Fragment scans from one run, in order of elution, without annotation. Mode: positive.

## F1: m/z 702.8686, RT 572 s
m/z 139.0749: 11%; 158.9652: 12%; 165.0482: 9%; 184.0750: 18%; 200.9551: 23%; 216.9269: 9%; 226.9541: 100%; 234.8861: 11%; 242.9548: 10%; 294.9387: 19%; 331.8969: 8%; 362.9326: 22%; 392.8655: 9%; 430.9182: 8%; 437.1933: 9%; 465.2267: 9%; 503.4160: 8%; 564.5806: 14%; 569.3004: 8%; 570.8637: 8%; 590.7679: 10%; 670.3747: 9%.

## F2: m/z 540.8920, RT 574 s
m/z 132.9661: 16%; 132.9890: 16%; 135.0036: 19%; 158.9659: 18%; 200.9522: 100%; 202.9518: 15%; 223.0578: 14%; 223.0965: 15%; 226.9515: 18%; 228.9518: 14%; 240.9179: 15%; 255.9004: 16%; 265.9721: 18%; 270.9801: 30%; 293.2086: 19%; 479.5569: 16%; 497.2949: 17%; 502.5066: 16%; 537.6248: 14%; 538.3356: 15%; 538.3699: 17%; 538.6334: 14%.

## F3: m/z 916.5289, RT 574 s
m/z 158.9613: 26%; 283.2851: 25%; 375.9358: 25%; 381.2953: 28%; 505.9108: 24%; 514.4608: 25%; 573.5201: 29%; 616.7924: 28%; 653.5950: 27%; 697.5339: 25%; 708.8206: 29%; 721.4552: 27%; 780.5533: 100%; 781.5502: 41%; 782.5514: 58%; 794.6456: 24%; 828.3827: 27%; 832.5752: 28%; 848.5986: 25%; 849.5734: 25%; 850.6823: 38%; 878.7245: 27%.

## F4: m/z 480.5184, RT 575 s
m/z 121.0615: 10%; 128.9555: 10%; 141.9625: 9%; 190.9323: 8%; 222.9152: 10%; 226.2077: 11%; 256.2651: 9%; 257.2744: 10%; 264.2740: 9%; 265.9623: 8%; 284.3010: 8%; 299.3163: 11%; 302.8560: 11%; 322.8658: 7%; 344.1432: 8%; 344.2318: 13%; 413.2896: 10%; 434.7955: 10%; 437.3390: 10%; 441.3144: 14%; 478.4157: 11%; 480.5130: 100%.

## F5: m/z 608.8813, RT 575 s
m/z 130.1606: 14%; 158.9663: 20%; 200.9525: 100%; 201.9607: 13%; 218.0863: 14%; 226.9603: 13%; 253.2616: 18%; 266.9727: 14%; 270.9797: 32%; 292.9019: 13%; 297.2677: 13%; 311.9315: 13%; 336.9286: 17%; 438.8219: 16%; 448.8383: 18%; 505.3514: 14%; 538.2571: 13%; 538.8391: 21%; 564.4293: 18%; 590.6179: 16%; 605.4164: 16%; 606.6721: 16%.

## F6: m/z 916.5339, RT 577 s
m/z 104.1059: 29%; 134.9979: 30%; 158.9639: 29%; 326.0672: 26%; 355.1433: 30%; 465.2524: 25%; 514.8851: 28%; 572.5273: 26%; 597.5026: 26%; 606.8290: 30%; 708.7834: 25%; 710.9044: 27%; 720.7979: 25%; 721.5062: 62%; 736.7437: 33%; 780.5577: 100%; 781.5580: 91%; 786.2637: 28%; 827.2604: 41%; 847.6481: 28%; 848.5430: 31%; 886.6376: 28%.

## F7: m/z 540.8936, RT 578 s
m/z 123.0425: 21%; 133.9847: 24%; 135.0095: 21%; 150.1296: 20%; 158.9664: 20%; 200.9543: 100%; 201.9542: 21%; 203.1674: 15%; 222.9092: 19%; 226.9506: 31%; 246.8948: 22%; 265.9578: 17%; 285.3321: 18%; 316.1566: 18%; 411.3176: 21%; 416.8253: 16%; 429.8052: 27%; 493.5340: 16%; 499.2940: 23%; 502.4981: 20%; 538.6094: 15%; 539.3751: 34%.

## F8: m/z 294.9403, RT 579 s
m/z 122.0973: 42%; 158.9686: 100%; 176.9741: 53%; 189.1490: 49%; 223.0638: 42%; 224.1321: 46%; 275.2170: 61%; 283.1411: 43%.

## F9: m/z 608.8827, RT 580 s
m/z 129.0504: 12%; 129.9881: 20%; 134.9977: 12%; 158.9628: 19%; 200.9535: 100%; 249.1578: 12%; 254.1080: 20%; 270.9776: 18%; 283.2683: 16%; 323.2558: 16%; 324.9361: 15%; 336.9285: 22%; 336.9923: 12%; 340.3546: 16%; 438.2093: 12%; 475.2867: 13%; 493.5650: 15%; 535.8127: 14%; 575.4987: 15%; 602.7813: 13%; 606.3731: 12%; 606.4123: 14%.

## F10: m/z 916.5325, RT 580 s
m/z 146.9883: 25%; 216.9562: 19%; 226.9522: 33%; 243.9361: 16%; 354.9098: 16%; 420.8739: 18%; 504.8817: 18%; 566.9048: 20%; 572.8531: 18%; 665.7708: 16%; 670.8437: 20%; 721.5037: 21%; 722.5568: 18%; 729.2325: 18%; 742.7574: 16%; 770.8430: 16%; 774.7775: 20%; 780.5562: 100%; 781.5619: 68%; 782.5541: 31%; 795.5828: 28%; 849.5613: 19%.

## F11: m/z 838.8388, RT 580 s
m/z 158.9689: 36%; 184.0767: 70%; 208.0007: 21%; 210.0009: 26%; 226.9523: 100%; 286.9716: 30%; 362.9272: 68%; 364.9388: 20%; 381.3031: 21%; 430.9168: 71%; 498.9081: 32%; 566.8970: 49%; 587.4059: 19%; 637.2891: 25%; 652.5410: 20%; 685.8287: 21%; 691.7047: 21%; 780.5463: 22%; 780.5875: 31%; 780.6375: 28%; 817.6262: 21%; 835.5916: 26%.

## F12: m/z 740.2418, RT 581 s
m/z 135.0039: 27%; 146.9749: 29%; 158.9674: 51%; 184.0765: 68%; 200.9536: 25%; 226.9553: 36%; 263.1235: 25%; 306.2771: 28%; 362.9456: 29%; 376.3179: 28%; 385.1797: 24%; 430.9166: 43%; 513.8921: 27%; 599.5094: 34%; 603.5372: 31%; 681.4907: 28%; 683.5220: 50%; 699.2131: 100%; 701.2200: 45%; 737.5181: 24%; 738.4921: 37%; 738.5344: 26%.

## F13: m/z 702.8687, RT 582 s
m/z 135.0095: 8%; 158.9677: 23%; 184.0730: 18%; 222.1818: 9%; 226.9510: 100%; 227.9581: 19%; 228.9609: 9%; 240.9272: 9%; 251.1219: 8%; 269.2114: 9%; 287.1436: 8%; 294.9417: 7%; 337.2664: 9%; 339.2940: 11%; 347.1847: 9%; 362.9305: 24%; 415.9034: 9%; 430.9158: 12%; 471.3638: 7%; 488.8409: 8%; 680.8188: 7%; 700.4946: 10%.

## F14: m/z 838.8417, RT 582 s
m/z 158.9655: 39%; 184.0749: 100%; 226.9568: 23%; 294.9377: 35%; 297.9440: 29%; 354.8995: 26%; 362.9321: 67%; 414.8448: 31%; 430.9175: 62%; 431.9120: 29%; 431.9410: 23%; 498.8985: 45%; 498.9383: 26%; 566.8948: 23%; 596.3147: 29%; 645.7981: 22%; 651.5284: 32%; 653.5237: 29%; 767.5837: 22%; 768.5911: 25%; 777.5903: 23%; 780.5482: 23%.

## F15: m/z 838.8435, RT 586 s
m/z 146.9891: 20%; 158.9646: 33%; 184.0796: 37%; 200.9523: 22%; 206.1912: 20%; 208.0022: 21%; 226.9519: 100%; 362.9252: 43%; 430.9198: 73%; 431.9138: 26%; 498.9106: 47%; 564.2638: 22%; 577.5115: 22%; 697.5216: 19%; 706.7926: 19%; 709.5095: 27%; 731.5292: 19%; 768.5886: 20%; 779.6147: 31%; 781.5814: 23%; 835.6605: 21%; 836.6621: 24%.

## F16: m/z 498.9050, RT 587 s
m/z 90.9760: 11%; 107.9627: 9%; 111.1141: 7%; 135.0002: 9%; 158.9649: 86%; 159.9717: 10%; 176.9768: 9%; 197.0722: 11%; 226.9543: 100%; 227.9652: 10%; 238.9173: 14%; 240.9241: 12%; 251.0999: 13%; 268.3011: 7%; 322.8581: 10%; 331.1251: 9%; 439.8564: 8%; 478.5246: 10%; 484.2885: 11%; 489.0962: 9%; 496.5318: 11%; 497.2638: 9%.

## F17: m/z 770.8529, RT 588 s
m/z 90.9755: 9%; 108.0785: 8%; 164.0067: 13%; 180.1922: 8%; 184.0747: 100%; 185.0747: 11%; 226.9528: 66%; 295.9515: 9%; 362.9267: 27%; 430.9221: 14%; 467.5347: 8%; 582.8998: 9%; 586.5332: 9%; 591.8568: 8%; 624.8255: 8%; 634.5439: 8%; 709.5199: 21%; 710.5224: 10%; 710.5671: 10%; 711.5181: 11%; 731.5107: 14%; 768.5886: 17%.

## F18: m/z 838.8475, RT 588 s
m/z 135.0002: 20%; 184.0773: 56%; 185.0791: 19%; 201.9550: 25%; 207.9926: 20%; 226.9507: 63%; 294.9351: 33%; 294.9405: 32%; 362.9269: 35%; 430.9123: 100%; 432.9064: 19%; 466.5412: 35%; 475.3734: 31%; 499.9034: 39%; 566.9015: 36%; 587.8318: 22%; 650.1194: 20%; 652.5574: 23%; 741.1962: 21%; 780.5500: 27%; 796.6487: 21%; 836.6114: 21%.

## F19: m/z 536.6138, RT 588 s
m/z 129.9858: 12%; 173.0800: 13%; 173.1245: 12%; 183.1025: 15%; 194.9518: 13%; 197.9704: 14%; 199.1114: 13%; 200.9607: 18%; 262.9202: 8%; 264.2708: 14%; 265.9688: 13%; 269.1461: 15%; 282.3179: 16%; 284.3010: 14%; 284.3277: 10%; 298.9033: 17%; 368.6628: 14%; 462.3080: 8%; 474.4063: 11%; 495.2289: 13%; 534.3672: 14%; 536.6130: 100%.

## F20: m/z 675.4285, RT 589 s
m/z 129.9908: 4%; 133.0900: 5%; 136.1148: 6%; 184.0739: 20%; 200.9538: 27%; 201.9664: 4%; 214.9733: 4%; 216.9240: 3%; 226.9552: 7%; 265.9696: 6%; 336.9352: 9%; 337.1093: 7%; 381.3070: 4%; 398.8684: 4%; 404.9327: 4%; 419.8742: 5%; 541.3088: 4%; 541.3644: 4%; 590.9517: 4%; 602.5126: 4%; 672.5168: 4%; 675.4287: 100%.

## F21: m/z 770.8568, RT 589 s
m/z 146.9785: 12%; 179.0692: 12%; 184.0737: 100%; 185.0783: 18%; 186.0687: 12%; 208.0070: 15%; 226.9523: 68%; 362.9299: 59%; 363.9309: 20%; 430.9136: 50%; 539.8189: 13%; 563.5415: 16%; 585.7960: 13%; 629.5330: 15%; 637.2992: 12%; 664.4209: 13%; 709.5117: 12%; 710.5125: 15%; 711.5438: 17%; 731.4937: 22%; 732.4971: 13%; 768.5947: 20%.

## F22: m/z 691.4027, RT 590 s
m/z 136.1171: 5%; 150.1284: 6%; 158.9629: 12%; 165.0508: 5%; 165.1710: 8%; 197.0806: 6%; 218.9424: 6%; 226.9562: 16%; 230.9195: 6%; 255.9354: 5%; 281.9390: 6%; 294.9389: 6%; 299.1063: 6%; 303.1331: 8%; 402.8531: 6%; 420.8820: 6%; 466.5337: 9%; 488.9862: 5%; 491.8377: 6%; 572.7578: 8%; 644.4434: 6%; 691.4048: 100%.

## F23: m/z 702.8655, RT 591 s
m/z 135.1159: 5%; 158.9650: 12%; 184.0756: 13%; 212.2130: 5%; 226.9525: 100%; 247.2264: 5%; 252.2839: 7%; 264.2711: 29%; 265.2731: 7%; 282.2734: 13%; 294.9339: 9%; 362.9303: 22%; 364.2624: 5%; 430.9103: 10%; 490.4918: 5%; 503.4964: 5%; 520.5173: 12%; 521.5125: 8%; 567.4736: 7%; 682.5655: 6%; 682.6375: 5%; 683.5765: 7%.

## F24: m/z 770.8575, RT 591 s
m/z 164.0092: 18%; 184.0747: 100%; 185.0754: 10%; 186.0824: 9%; 216.9240: 10%; 226.9532: 74%; 244.1475: 8%; 294.9403: 15%; 295.9583: 9%; 362.9283: 45%; 363.9309: 14%; 430.9131: 11%; 522.3179: 11%; 539.8975: 11%; 611.5544: 9%; 638.8878: 9%; 697.5269: 8%; 709.5245: 20%; 710.5131: 22%; 711.5141: 17%; 731.4977: 19%; 768.5922: 25%.

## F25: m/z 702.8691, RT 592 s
m/z 158.9651: 12%; 226.9537: 93%; 228.9531: 11%; 252.2712: 17%; 256.2709: 12%; 264.2701: 100%; 265.2777: 26%; 279.2697: 13%; 282.2840: 15%; 294.9457: 17%; 296.9486: 11%; 339.2889: 20%; 362.9315: 26%; 421.3640: 11%; 430.9181: 11%; 490.5003: 27%; 502.5100: 25%; 503.5026: 15%; 520.5154: 32%; 521.5201: 33%; 561.5264: 11%; 682.5613: 14%.

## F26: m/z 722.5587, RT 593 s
m/z 164.0078: 6%; 184.0764: 17%; 216.9211: 5%; 226.9525: 23%; 242.9235: 6%; 244.9754: 8%; 251.0021: 6%; 295.9378: 5%; 322.8658: 6%; 362.9304: 5%; 401.8710: 5%; 404.9089: 6%; 407.9582: 5%; 446.2742: 6%; 457.2468: 6%; 498.8272: 5%; 546.8610: 7%; 583.5102: 5%; 611.7858: 5%; 679.4733: 5%; 685.2399: 5%; 722.5613: 100%.

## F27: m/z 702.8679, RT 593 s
m/z 158.9645: 18%; 200.9551: 9%; 226.9525: 100%; 227.1606: 9%; 264.2699: 82%; 265.2748: 15%; 282.2766: 14%; 294.9400: 30%; 311.2675: 8%; 340.3692: 8%; 362.9289: 30%; 430.9240: 8%; 433.9245: 10%; 466.5340: 11%; 484.9983: 8%; 502.4981: 16%; 503.5069: 14%; 520.5156: 16%; 521.5114: 11%; 589.3466: 9%; 682.5580: 9%; 683.5846: 8%.

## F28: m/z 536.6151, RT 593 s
m/z 108.9472: 7%; 128.9600: 6%; 140.1397: 7%; 140.9565: 6%; 158.9652: 9%; 170.1573: 7%; 179.0639: 6%; 179.1065: 6%; 182.1880: 6%; 197.9756: 18%; 200.9579: 9%; 235.1302: 6%; 242.9238: 7%; 264.2643: 8%; 270.3106: 18%; 282.2443: 6%; 282.2711: 8%; 284.3345: 6%; 376.8239: 6%; 400.1971: 8%; 516.8514: 11%; 536.6147: 100%.

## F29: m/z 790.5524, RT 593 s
m/z 150.1369: 23%; 158.9664: 35%; 171.1062: 19%; 184.0731: 84%; 185.0791: 22%; 226.9474: 19%; 242.9238: 20%; 345.2073: 28%; 378.9207: 19%; 380.9612: 23%; 447.9238: 19%; 471.9214: 21%; 585.5311: 19%; 605.5533: 62%; 606.5601: 51%; 650.7945: 22%; 722.5667: 100%; 723.5634: 47%; 729.5021: 31%; 735.5294: 29%; 744.5212: 24%; 788.5427: 29%.

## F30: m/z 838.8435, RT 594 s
m/z 135.0072: 25%; 158.9662: 30%; 207.9986: 38%; 226.9606: 62%; 294.9442: 32%; 362.9257: 67%; 430.9160: 100%; 466.5345: 21%; 498.9045: 38%; 519.8420: 21%; 541.7812: 20%; 577.3298: 27%; 608.7769: 21%; 626.8519: 25%; 643.8221: 20%; 652.5168: 20%; 653.5439: 28%; 768.5925: 41%; 769.6198: 33%; 770.6146: 20%; 776.5170: 29%; 780.5485: 38%.

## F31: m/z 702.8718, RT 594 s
m/z 121.1031: 7%; 158.9630: 20%; 176.9741: 13%; 184.0728: 8%; 226.9532: 100%; 236.0986: 8%; 252.2644: 7%; 264.2710: 21%; 265.2829: 9%; 282.2771: 7%; 294.9394: 12%; 340.2867: 9%; 356.2769: 7%; 362.9283: 20%; 362.9658: 7%; 430.9213: 11%; 434.8910: 7%; 502.5050: 15%; 504.5196: 7%; 520.4915: 7%; 520.5301: 7%; 613.7859: 8%.

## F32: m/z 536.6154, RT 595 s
m/z 128.9871: 7%; 129.9888: 13%; 158.9613: 11%; 158.9658: 11%; 181.0803: 13%; 195.1046: 13%; 208.0673: 12%; 218.0510: 7%; 226.9596: 22%; 237.1119: 9%; 262.9234: 7%; 270.3228: 9%; 282.2844: 14%; 284.2909: 8%; 354.9333: 7%; 357.0662: 12%; 365.2317: 7%; 449.3107: 9%; 454.8243: 14%; 505.3156: 11%; 534.5604: 9%; 536.6140: 100%.

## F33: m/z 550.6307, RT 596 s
m/z 150.1279: 59%; 158.9604: 25%; 208.9409: 18%; 216.9240: 19%; 226.9536: 25%; 262.2655: 22%; 279.9653: 17%; 282.0003: 18%; 284.3043: 19%; 288.9372: 18%; 340.9092: 18%; 348.2646: 19%; 368.8959: 19%; 411.1360: 19%; 412.9135: 22%; 413.2532: 20%; 416.2769: 22%; 416.8496: 17%; 459.8379: 18%; 481.2843: 17%; 485.3183: 19%; 550.6307: 100%.

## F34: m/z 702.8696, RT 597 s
m/z 124.1222: 6%; 129.9904: 6%; 155.0116: 8%; 158.9666: 24%; 197.9729: 7%; 223.0965: 8%; 226.9527: 100%; 264.2708: 8%; 265.9688: 7%; 294.9403: 16%; 313.2686: 6%; 339.2915: 15%; 339.3823: 7%; 340.2969: 6%; 362.9287: 23%; 363.9300: 10%; 430.9226: 7%; 433.3277: 6%; 505.7899: 6%; 520.5109: 10%; 665.2029: 7%; 682.5595: 8%.

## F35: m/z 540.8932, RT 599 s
m/z 131.9948: 18%; 135.0042: 22%; 136.0057: 23%; 136.0219: 20%; 158.9641: 25%; 162.9507: 17%; 198.9570: 16%; 200.9521: 100%; 202.9972: 19%; 226.9536: 33%; 261.2190: 16%; 272.0237: 16%; 286.8772: 18%; 295.1646: 32%; 336.9375: 20%; 339.9251: 18%; 408.2195: 19%; 472.2846: 21%; 495.8092: 16%; 537.6104: 20%; 538.6241: 41%; 538.6774: 16%.

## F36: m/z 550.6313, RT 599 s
m/z 123.0469: 6%; 141.9601: 6%; 150.1272: 33%; 152.1334: 9%; 158.9639: 9%; 226.9536: 7%; 230.9321: 9%; 240.9179: 7%; 245.1218: 7%; 284.3077: 7%; 286.3079: 6%; 300.3501: 6%; 322.8658: 7%; 341.2143: 8%; 362.9380: 5%; 392.3016: 8%; 398.8804: 5%; 422.1978: 8%; 463.2841: 6%; 511.0807: 6%; 547.8620: 7%; 550.6309: 100%.

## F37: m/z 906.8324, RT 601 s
m/z 184.0679: 21%; 226.9547: 100%; 283.0272: 20%; 362.9290: 39%; 367.2579: 21%; 413.3058: 22%; 430.9167: 36%; 472.2716: 19%; 488.9026: 24%; 498.9038: 80%; 539.7911: 23%; 566.8966: 36%; 634.1078: 21%; 680.7565: 20%; 725.8024: 20%; 743.2023: 19%; 743.5984: 21%; 798.2908: 27%; 802.2149: 25%; 834.5748: 20%; 835.5840: 19%; 901.7997: 19%.

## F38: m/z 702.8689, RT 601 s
m/z 107.9668: 9%; 158.9646: 26%; 184.0851: 10%; 200.9720: 9%; 221.1744: 11%; 226.9539: 100%; 227.9623: 19%; 243.0200: 9%; 244.9660: 7%; 277.1717: 8%; 294.9426: 13%; 329.2012: 7%; 337.2776: 9%; 339.2904: 19%; 340.2893: 10%; 362.9312: 25%; 412.8407: 8%; 430.9134: 11%; 451.8750: 9%; 530.8031: 8%; 629.3907: 9%; 634.3484: 9%.

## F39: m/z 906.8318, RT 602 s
m/z 200.9501: 22%; 216.9269: 19%; 226.9506: 66%; 268.1186: 20%; 270.9874: 18%; 273.0685: 21%; 294.9400: 18%; 362.9326: 19%; 416.2485: 22%; 430.9164: 100%; 491.3303: 18%; 498.9062: 49%; 500.9107: 20%; 551.8241: 21%; 566.8988: 30%; 605.5549: 19%; 634.8810: 19%; 652.3185: 19%; 700.5419: 19%; 718.9290: 25%; 781.5660: 28%; 794.6120: 20%.

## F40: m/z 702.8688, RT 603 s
m/z 96.0871: 5%; 135.1182: 6%; 158.9636: 11%; 226.9522: 100%; 227.9498: 6%; 266.2968: 7%; 284.3245: 6%; 294.9413: 14%; 295.9309: 5%; 323.1091: 5%; 339.2925: 26%; 340.2879: 8%; 362.9284: 22%; 363.9255: 6%; 364.2615: 6%; 365.2645: 5%; 428.1605: 7%; 430.9048: 7%; 438.2884: 5%; 570.8922: 5%; 618.7760: 5%; 700.0100: 6%.

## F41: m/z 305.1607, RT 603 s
m/z 91.0533: 61%; 136.1125: 26%; 212.2361: 100%; 213.2406: 29%; 246.0980: 19%; 288.1664: 37%; 305.1641: 32%.

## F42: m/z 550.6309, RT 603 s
m/z 128.9555: 13%; 129.9869: 11%; 158.9721: 11%; 179.1092: 16%; 200.9466: 12%; 208.9476: 19%; 226.9506: 13%; 263.1945: 19%; 271.1080: 12%; 276.9299: 12%; 277.0624: 12%; 313.1889: 38%; 354.1988: 14%; 361.2754: 13%; 407.2430: 11%; 420.8453: 12%; 492.5530: 13%; 519.3928: 18%; 548.3187: 13%; 548.3606: 14%; 548.8594: 13%; 550.6302: 100%.

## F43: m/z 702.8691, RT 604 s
m/z 158.9673: 7%; 159.9666: 6%; 200.9607: 6%; 226.9535: 100%; 227.9608: 9%; 267.2882: 8%; 273.1902: 8%; 279.2664: 8%; 294.9410: 11%; 333.2507: 9%; 339.2909: 22%; 340.2952: 11%; 360.3077: 8%; 362.9323: 37%; 363.9358: 11%; 394.8799: 7%; 430.9128: 13%; 502.8893: 8%; 505.3380: 7%; 511.8144: 7%; 519.8102: 8%; 522.5363: 7%.

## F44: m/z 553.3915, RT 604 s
m/z 133.0189: 28%; 150.1272: 26%; 158.9639: 21%; 175.1362: 41%; 175.9536: 23%; 183.0594: 24%; 226.9518: 49%; 265.9656: 25%; 313.1841: 100%; 314.1826: 30%; 342.9369: 29%; 349.1863: 39%; 349.2123: 22%; 361.1203: 25%; 387.2448: 25%; 455.2191: 22%; 520.8271: 30%; 550.6307: 99%; 550.8801: 30%; 551.3754: 28%; 551.6361: 52%; 553.3893: 57%.

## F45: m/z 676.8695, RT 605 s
m/z 129.9887: 25%; 135.0025: 17%; 136.1148: 17%; 150.1247: 17%; 158.9651: 16%; 184.0733: 29%; 198.9654: 18%; 200.9517: 100%; 226.9521: 24%; 265.9663: 15%; 270.9782: 20%; 282.9101: 15%; 327.1390: 19%; 329.2446: 17%; 335.0770: 15%; 336.9319: 26%; 404.9173: 16%; 408.0266: 17%; 408.9195: 17%; 438.2259: 14%; 473.9079: 17%; 523.2316: 14%.

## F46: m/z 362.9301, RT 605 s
m/z 136.9333: 3%; 158.9646: 100%; 159.0793: 16%; 159.9694: 29%; 226.9519: 26%; 240.0610: 29%; 300.8893: 19%; 323.0268: 11%; 345.2443: 27%; 348.6584: 19%; 361.2338: 14%; 361.2679: 16%.

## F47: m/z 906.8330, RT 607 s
m/z 106.9538: 26%; 158.9632: 29%; 226.9579: 88%; 267.2589: 26%; 270.0284: 24%; 286.9885: 23%; 311.9385: 25%; 362.9268: 59%; 393.0115: 21%; 430.9155: 100%; 447.9196: 23%; 498.9051: 26%; 566.8888: 26%; 573.7775: 23%; 600.5162: 23%; 632.2999: 25%; 634.8698: 25%; 760.4625: 21%; 777.5822: 22%; 810.6585: 23%; 824.6750: 26%; 831.9092: 24%.

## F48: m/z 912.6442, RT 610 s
m/z 135.0049: 18%; 150.1272: 18%; 158.9588: 23%; 200.9523: 18%; 226.9534: 24%; 265.9623: 21%; 344.9189: 21%; 363.9404: 16%; 381.2992: 29%; 444.9005: 19%; 480.9220: 17%; 526.8397: 18%; 556.8425: 17%; 686.9236: 20%; 729.8346: 16%; 777.9985: 18%; 780.5681: 39%; 789.2242: 18%; 794.7242: 17%; 841.5461: 20%; 843.5103: 18%; 912.6445: 100%.

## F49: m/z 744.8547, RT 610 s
m/z 135.0057: 40%; 150.1296: 36%; 200.9494: 35%; 226.9598: 32%; 265.9622: 30%; 270.9839: 33%; 295.9412: 48%; 336.9280: 35%; 401.9428: 38%; 404.9176: 100%; 419.7070: 30%; 430.9199: 79%; 469.3179: 32%; 472.9091: 47%; 474.9092: 30%; 474.9581: 30%; 540.8923: 77%; 596.8008: 48%; 603.5729: 35%; 605.5526: 32%; 655.2394: 42%; 742.5698: 42%.

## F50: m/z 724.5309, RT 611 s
m/z 120.9662: 35%; 121.0483: 31%; 145.9959: 31%; 158.9639: 55%; 164.0052: 33%; 216.9269: 35%; 226.9525: 100%; 264.9247: 31%; 265.9656: 39%; 270.9792: 32%; 362.9237: 38%; 418.2486: 32%; 419.8946: 29%; 441.2328: 36%; 449.3655: 38%; 587.5603: 32%; 681.4804: 76%; 682.4933: 76%; 685.4439: 62%; 685.4759: 45%; 706.8032: 29%; 724.5366: 55%.

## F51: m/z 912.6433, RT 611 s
m/z 197.0722: 24%; 226.9550: 41%; 270.9711: 20%; 285.1741: 20%; 294.9448: 21%; 304.9932: 20%; 369.1712: 20%; 375.1683: 20%; 375.2570: 27%; 444.9550: 20%; 502.9562: 26%; 566.8433: 26%; 638.8727: 19%; 662.8367: 22%; 663.8311: 19%; 702.7508: 20%; 735.3290: 33%; 780.5569: 26%; 825.6355: 22%; 847.4048: 20%; 881.9308: 20%; 912.6438: 100%.

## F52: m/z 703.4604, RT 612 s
m/z 135.0835: 5%; 155.0121: 5%; 158.9673: 12%; 184.0719: 8%; 226.9527: 100%; 237.2253: 5%; 265.2552: 6%; 268.2718: 5%; 294.9441: 12%; 308.3075: 5%; 313.2756: 8%; 339.2900: 19%; 340.2957: 9%; 341.3025: 6%; 362.9319: 17%; 368.8859: 5%; 422.9014: 5%; 430.9158: 7%; 549.7876: 5%; 561.5189: 9%; 575.5714: 5%; 703.4598: 80%.

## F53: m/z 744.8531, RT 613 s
m/z 125.0018: 17%; 161.1190: 17%; 184.0728: 100%; 185.0734: 14%; 200.9512: 44%; 215.1309: 14%; 216.9181: 15%; 226.9546: 13%; 263.2462: 14%; 265.9664: 38%; 270.9786: 19%; 298.0299: 14%; 335.1499: 16%; 336.9268: 26%; 342.2738: 13%; 401.9508: 13%; 405.9147: 13%; 407.9502: 14%; 448.8510: 14%; 472.9309: 17%; 524.1298: 14%; 541.9017: 13%.

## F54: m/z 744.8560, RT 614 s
m/z 109.1010: 14%; 118.9684: 16%; 158.9638: 15%; 184.0741: 100%; 200.9568: 35%; 227.9561: 15%; 257.9420: 14%; 265.9622: 32%; 268.9600: 16%; 334.9786: 17%; 336.9299: 37%; 338.9351: 14%; 362.9321: 15%; 370.9131: 16%; 404.9263: 35%; 472.9065: 19%; 572.8670: 15%; 580.3128: 13%; 667.2452: 44%; 683.5090: 16%; 684.4949: 16%; 708.2795: 31%.

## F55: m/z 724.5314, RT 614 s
m/z 120.9739: 30%; 129.9881: 33%; 158.9644: 33%; 163.9863: 36%; 164.0073: 51%; 184.0683: 39%; 185.0791: 30%; 197.9756: 29%; 226.9545: 78%; 300.9126: 40%; 309.1748: 30%; 409.8900: 30%; 603.5340: 34%; 664.4876: 30%; 681.4894: 56%; 682.4913: 69%; 682.5491: 30%; 683.3292: 39%; 684.4742: 30%; 685.4340: 36%; 690.8047: 32%; 724.5296: 100%.

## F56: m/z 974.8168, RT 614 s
m/z 226.9518: 85%; 238.1396: 24%; 297.1030: 24%; 355.8975: 25%; 363.9320: 22%; 430.9187: 34%; 498.9042: 57%; 541.4339: 24%; 566.8903: 32%; 597.1461: 24%; 667.7314: 43%; 667.7400: 23%; 667.7643: 25%; 668.2449: 74%; 668.7407: 100%; 669.2475: 41%; 672.0504: 23%; 675.9152: 23%; 678.2455: 25%; 770.8540: 24%; 842.7763: 23%; 927.9243: 23%.

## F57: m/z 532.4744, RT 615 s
m/z 135.0049: 15%; 150.1335: 15%; 158.9689: 11%; 162.0551: 10%; 226.9506: 21%; 230.9346: 15%; 251.1188: 12%; 261.0872: 12%; 262.1076: 12%; 263.1203: 9%; 268.2359: 13%; 284.3010: 13%; 350.8991: 15%; 366.8880: 13%; 393.3666: 11%; 397.2405: 9%; 496.8556: 17%; 497.3348: 9%; 529.4101: 14%; 530.4601: 11%; 530.5096: 10%; 532.4711: 100%.

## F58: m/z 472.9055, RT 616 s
m/z 129.9881: 52%; 130.0040: 41%; 135.0038: 100%; 146.9810: 48%; 158.9689: 32%; 162.9456: 51%; 200.9539: 96%; 209.0761: 45%; 215.0608: 49%; 268.1316: 53%; 268.9470: 66%; 279.1301: 56%; 330.8897: 76%; 339.1403: 33%; 361.2036: 68%; 398.8923: 55%; 402.2980: 40%; 413.1400: 34%; 420.8616: 48%; 471.2256: 40%; 471.3377: 26%; 471.3570: 51%.

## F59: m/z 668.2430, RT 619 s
m/z 135.0072: 32%; 216.9186: 32%; 226.9547: 100%; 260.9168: 30%; 303.1643: 32%; 354.9033: 33%; 362.9304: 37%; 378.9246: 39%; 395.9088: 34%; 396.9101: 37%; 412.9863: 36%; 422.8401: 32%; 430.9259: 37%; 449.8423: 38%; 483.9032: 44%; 486.8541: 35%; 512.8865: 30%; 532.4688: 33%; 534.8641: 35%; 598.8592: 42%; 601.3309: 35%; 666.4590: 40%.

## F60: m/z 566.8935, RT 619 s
m/z 150.1296: 6%; 158.9653: 42%; 159.9678: 5%; 182.0833: 6%; 217.0794: 7%; 226.9532: 100%; 230.9303: 5%; 241.9260: 5%; 265.9721: 5%; 282.3212: 5%; 284.2943: 7%; 294.9383: 15%; 298.9136: 4%; 313.3355: 5%; 341.3723: 6%; 429.3267: 4%; 432.2388: 5%; 476.8021: 5%; 510.5635: 4%; 516.8424: 5%; 565.2759: 8%; 565.3335: 8%.

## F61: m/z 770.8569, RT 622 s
m/z 135.0025: 13%; 150.1247: 11%; 158.9608: 16%; 164.0092: 17%; 184.0755: 52%; 226.9537: 100%; 265.9786: 10%; 276.9332: 11%; 294.9417: 11%; 353.9329: 9%; 362.9308: 64%; 363.9282: 10%; 430.9216: 27%; 441.2475: 12%; 509.2332: 10%; 564.5380: 9%; 566.5447: 10%; 580.8163: 10%; 676.8831: 8%; 703.4448: 17%; 708.5112: 9%; 711.5159: 12%.

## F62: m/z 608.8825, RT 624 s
m/z 132.9890: 9%; 135.0024: 10%; 158.9639: 9%; 197.9785: 8%; 200.9545: 100%; 226.9532: 23%; 265.9640: 9%; 268.0632: 9%; 268.9437: 9%; 270.9892: 9%; 284.3144: 8%; 291.1844: 9%; 294.9389: 11%; 322.1332: 10%; 336.9283: 22%; 404.9169: 10%; 408.8994: 12%; 475.8248: 10%; 605.4276: 9%; 606.3829: 9%; 606.8976: 9%; 607.2752: 11%.

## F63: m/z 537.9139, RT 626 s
m/z 129.9899: 28%; 197.0694: 22%; 197.9766: 38%; 200.9541: 100%; 224.9433: 22%; 226.9506: 79%; 242.2883: 22%; 265.9591: 26%; 282.3179: 35%; 283.3320: 19%; 313.3355: 20%; 331.8896: 19%; 345.1999: 23%; 352.4144: 33%; 464.7246: 25%; 469.3352: 22%; 471.3725: 20%; 490.8407: 25%; 492.5535: 21%; 494.7816: 24%; 524.2072: 20%; 535.3290: 20%.

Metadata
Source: Homo sapiens
Mass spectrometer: maXis
Preparation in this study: Mucus samples analysed by UPLC-MS/MS on a maXis QTOF instrument.
Sample: material: sinus mucus
Title: CF sinusitis samples
